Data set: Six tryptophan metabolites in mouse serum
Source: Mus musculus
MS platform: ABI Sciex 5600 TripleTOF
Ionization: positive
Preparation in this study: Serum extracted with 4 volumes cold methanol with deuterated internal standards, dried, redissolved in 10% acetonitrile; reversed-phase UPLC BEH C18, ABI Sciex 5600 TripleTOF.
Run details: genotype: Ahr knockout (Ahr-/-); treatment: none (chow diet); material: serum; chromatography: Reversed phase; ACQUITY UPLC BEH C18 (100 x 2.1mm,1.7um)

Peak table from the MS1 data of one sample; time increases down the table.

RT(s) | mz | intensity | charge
10 | 179.1050 | 4.5e1 | -
13 | 245.0788 | 1.2e2 | -
13 | 338.8475 | 8.2e1 | -
13 | 446.1183 | 6.8e1 | -
13 | 247.8936 | 6.2e1 | -
13 | 115.9621 | 3.3e1 | -
16 | 218.8680 | 6.0e1 | -
16 | 521.1393 | 4.8e1 | -
16 | 356.2813 | 3.8e1 | -
18 | 296.8604 | 6.7e1 | -
18 | 223.9075 | 6.1e1 | -
18 | 123.0547 | 6.1e1 | -
18 | 157.0815 | 3.7e1 | -
21 | 336.8642 | 1.3e2 | -
21 | 155.0026 | 6.2e1 | -
21 | 205.0863 | 4.7e1 | -
21 | 136.0777 | 4.3e1 | -
26 | 235.1718 | 4.4e1 | -
29 | 363.0760 | 8.5e1 | -
29 | 148.9324 | 8.3e1 | -
29 | 164.9234 | 7.8e1 | -
29 | 114.0915 | 7.3e1 | -
29 | 281.0521 | 7.0e1 | -
29 | 195.1014 | 5.8e1 | -
29 | 193.1196 | 5.6e1 | -
31 | 336.1283 | 9.5e1 | -
31 | 219.1748 | 5.2e1 | -
31 | 215.1264 | 4.9e1 | -
31 | 241.2514 | 3.9e1 | -
31 | 56.1553 | 3.6e1 | -
34 | 55.0065 | 9.1e1 | -
34 | 310.8479 | 5.9e1 | -
34 | 333.8084 | 4.2e1 | -
34 | 192.9364 | 4.0e1 | -
34 | 447.1189 | 3.9e1 | -
34 | 107.0480 | 3.0e1 | -
34 | 143.0338 | 2.8e1 | -
36 | 332.0964 | 1.4e2 | -
36 | 371.3166 | 1.1e2 | -
36 | 160.9652 | 7.4e1 | -
